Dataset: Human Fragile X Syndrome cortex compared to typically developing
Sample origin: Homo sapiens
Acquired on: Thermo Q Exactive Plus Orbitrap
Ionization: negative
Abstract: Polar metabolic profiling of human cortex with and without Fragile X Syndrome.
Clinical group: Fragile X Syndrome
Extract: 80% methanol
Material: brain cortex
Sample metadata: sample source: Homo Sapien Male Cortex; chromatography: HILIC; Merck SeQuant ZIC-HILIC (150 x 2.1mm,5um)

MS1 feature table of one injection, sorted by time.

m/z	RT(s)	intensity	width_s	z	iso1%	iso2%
396.082	602	3.0e4	11	-	-	-
300.979	602	3.3e5	10	-	-	-
252.924	602	3.2e5	13	-	-	-
284.023	602	2.0e5	8	-	-	-
593.124	602	1.7e5	9	1	31	-
298.046	602	1.4e5	15	-	-	-
362.996	602	1.3e5	10	-	-	-
473.067	602	4.9e4	7	-	-	-
314.965	602	4.7e4	17	-	-	-
330.989	602	3.4e4	6	-	-	-
453.076	602	3.0e4	14	-	-	-
96.008	603	2.3e5	6	-	-	-
175.946	603	1.5e5	11	-	-	-
179.047	603	1.5e5	10	-	-	-
96.965	603	1.3e5	10	-	-	-
75.007	603	1.2e5	34	-	-	-
96.972	603	1.1e5	6	-	-	-
159.029	603	1.1e5	17	-	-	-
318.989	603	1.1e5	10	-	-	-
396.067	603	9.7e4	12	-	-	-
320.047	603	9.0e4	15	-	-	-
111.007	603	8.8e4	23	-	-	-
527.958	603	8.6e4	19	-	-	-
381.085	603	5.1e4	13	-	-	-
105.018	603	4.6e4	21	-	-	-
418.005	603	4.2e4	13	-	-	-
178.978	603	3.9e4	17	-	-	-
117.054	603	3.8e4	24	-	-	-
220.178	603	3.7e4	6	-	-	-
220.146	603	3.6e4	10	-	-	-
166.974	603	3.5e4	10	-	-	-
396.979	603	3.4e4	10	-	-	-
236.909	603	3.3e4	9	-	-	-
221.154	603	3.2e4	6	-	-	-
253.924	603	3.2e4	13	-	-	-
97.149	603	3.1e4	14	-	-	-
394.067	604	1.8e5	13	-	-	-
329.021	604	1.5e5	9	-	-	-
357.071	604	8.2e4	13	-	-	-
235.913	604	5.7e4	13	-	-	-
399.041	604	5.3e4	10	-	-	-
449.153	604	4.8e4	13	-	-	-
359.032	604	4.1e4	15	-	-	-
343.067	604	3.9e4	14	-	-	-
228.010	604	3.2e4	7	-	-	-
299.015	605	2.5e5	17	-	-	-
201.037	605	2.5e5	17	-	-	-
147.029	605	2.3e5	36	-	-	-
99.007	605	1.8e5	17	-	-	-
195.050	605	1.8e5	21	-	-	-
261.007	605	1.7e5	18	-	-	-
219.036	605	1.6e5	19	-	-	-
176.943	605	1.2e5	16	-	-	-
124.006	605	6.3e4	11	-	-	-
323.079	605	5.8e4	13	-	-	-
294.029	605	5.3e4	11	-	-	-
330.050	605	4.8e4	12	-	-	-
378.956	605	4.2e4	11	-	-	-
217.011	605	4.2e4	14	-	-	-
355.010	605	4.1e4	4	-	-	-
433.011	605	3.8e4	6	-	-	-
122.032	605	3.7e4	13	-	-	-
299.003	605	3.7e4	19	-	-	-
206.162	605	3.1e4	7	-	-	-
555.155	605	1.1e5	8	1	28	-
554.158	605	5.4e4	9	-	-	-
308.072	605	5.0e4	14	-	-	-
380.133	605	4.5e4	11	-	-	-
439.086	605	4.4e4	13	-	-	-
349.977	605	4.1e4	11	-	-	-
321.048	605	3.8e4	4	-	-	-
403.147	605	3.7e4	11	-	-	-
362.008	605	3.6e4	13	-	-	-
317.099	606	2.8e5	14	-	-	-
141.018	606	2.0e5	16	-	-	-
136.032	606	1.3e5	30	-	-	-
175.024	606	1.1e5	24	-	-	-
576.091	606	9.6e4	19	1	31	-
96.976	606	8.7e4	82	-	-	-
349.054	606	8.6e4	16	-	-	-
274.141	606	8.5e4	16	-	-	-
312.891	606	8.5e4	11	-	-	-
97.028	606	8.4e4	16	-	-	-
482.102	606	8.3e4	13	-	-	-
177.040	606	8.0e4	16	-	-	-
221.012	606	7.7e4	12	-	-	-
279.567	606	6.6e4	10	-	-	-
235.991	606	4.2e4	10	-	-	-
421.103	606	3.9e4	10	-	-	-
294.015	606	3.6e4	16	-	-	-
330.033	606	3.5e4	5	-	-	-
355.034	606	3.5e4	7	-	-	-
200.986	606	3.5e4	14	-	-	-
320.075	606	3.2e4	9	-	-	-
581.210	606	5.8e4	10	-	-	-
373.035	606	4.5e4	11	-	-	-
546.173	606	3.1e4	5	-	-	-
207.014	608	3.3e5	27	-	-	-
125.023	608	3.1e5	6	-	-	-
145.061	608	2.9e5	13	-	-	-
205.052	608	8.4e4	17	-	-	-
113.023	608	7.6e4	23	-	-	-
235.013	608	6.9e4	16	-	-	-
89.020	608	6.3e4	13	-	-	-
239.016	608	6.1e4	12	-	-	-
500.093	608	5.8e4	13	-	-	-
383.100	608	5.6e4	9	-	-	-
263.475	608	4.4e4	19	-	-	-
389.131	608	3.8e4	11	-	-	-
303.257	608	3.8e4	11	-	-	-
289.042	608	3.5e4	4	-	-	-
100.039	608	3.4e4	10	-	-	-
300.018	608	3.3e4	7	-	-	-
522.074	608	3.0e4	7	-	-	-
473.081	608	3.0e4	13	-	-	-
361.007	608	2.7e5	11	-	-	-
303.098	608	1.8e5	14	-	-	-
236.988	608	1.5e5	13	-	-	-
547.169	608	9.3e4	7	1	35	-
346.126	608	6.4e4	15	-	-	-
270.216	608	3.9e4	9	-	-	-
422.088	608	3.8e4	19	-	-	-
602.223	608	3.1e4	10	-	-	-
283.030	609	3.4e5	11	-	-	-
303.065	609	2.3e5	23	-	-	-
246.073	609	2.0e5	10	-	-	-
154.061	609	1.8e5	14	-	-	-
289.115	609	1.4e5	16	-	-	-
241.083	609	1.3e5	22	-	-	-
286.070	609	1.2e5	15	-	-	-
215.032	609	1.1e5	10	-	-	-
445.082	609	1.1e5	7	-	-	-
292.097	609	1.1e5	10	-	-	-
303.060	609	8.7e4	20	-	-	-
214.048	609	8.4e4	10	-	-	-
536.069	609	8.2e4	20	-	-	-
360.011	609	8.1e4	10	-	-	-
239.115	609	6.6e4	7	-	-	-
143.034	609	6.5e4	26	-	-	-
272.089	609	6.4e4	24	-	-	-
127.050	609	5.9e4	20	-	-	-
217.029	609	4.8e4	6	-	-	-
233.114	609	4.6e4	6	-	-	-
303.139	609	4.4e4	15	-	-	-
397.021	609	3.3e4	11	-	-	-
227.039	609	3.2e4	10	-	-	-
551.200	609	3.2e4	14	-	-	-
236.911	609	3.0e4	13	-	-	-
224.032	609	3.0e4	10	-	-	-
282.034	609	9.0e4	10	-	-	-
332.110	609	5.9e4	15	-	-	-
302.913	609	4.9e4	14	3	56	-
318.102	609	4.3e4	16	-	-	-
401.073	609	3.6e4	9	-	-	-
668.148	609	3.1e4	13	-	-	-
350.103	610	1.2e5	21	-	-	-
132.056	610	1.1e5	6	-	-	-
179.048	610	1.0e5	6	-	-	-
203.103	610	9.5e4	16	-	-	-
282.021	610	5.5e4	11	-	-	-
485.097	610	5.4e4	13	2	43	-
114.018	610	5.4e4	16	-	-	-
137.060	610	4.4e4	7	-	-	-
444.090	610	4.1e4	13	-	-	-
71.268	610	4.1e4	23	-	-	-
110.035	610	4.0e4	9	-	-	-
307.116	610	3.9e4	13	-	-	-
91.029	610	3.6e4	9	-	-	-
123.901	610	3.4e4	11	-	-	-
306.091	611	7.6e4	21	-	-	-
465.150	611	7.5e4	14	-	-	-
438.984	611	3.3e4	13	-	-	-
226.035	612	2.5e5	21	-	-	-
406.183	612	1.6e5	13	-	-	-
155.045	612	1.0e5	30	-	-	-
129.038	612	1.0e5	23	-	-	-
528.180	612	8.1e4	14	-	-	-
75.771	612	7.6e4	24	-	-	-
262.963	612	5.2e4	8	-	-	-
393.081	612	4.9e4	13	-	-	-
118.050	612	4.4e4	11	-	-	-
156.029	612	3.9e4	13	-	-	-
220.178	612	3.6e4	7	-	-	-
271.105	612	3.6e4	16	-	-	-
282.084	612	3.0e4	20	-	-	-
285.094	612	5.3e4	18	-	-	-
288.080	612	4.3e4	13	-	-	-
623.134	612	3.8e4	17	-	-	-
285.230	612	3.3e4	17	-	-	-
152.985	613	3.1e5	16	-	-	-
306.113	613	2.8e5	16	-	-	-
285.056	613	1.3e5	24	-	-	-
182.045	613	1.0e5	23	-	-	-
428.079	613	5.1e4	21	-	-	-
460.028	613	3.4e4	20	-	-	-
185.988	613	3.3e4	23	-	-	-
73.468	613	3.2e4	22	-	-	-
285.108	613	3.0e4	6	-	-	-
364.055	614	6.1e4	18	-	-	-
440.028	614	3.6e4	17	-	-	-
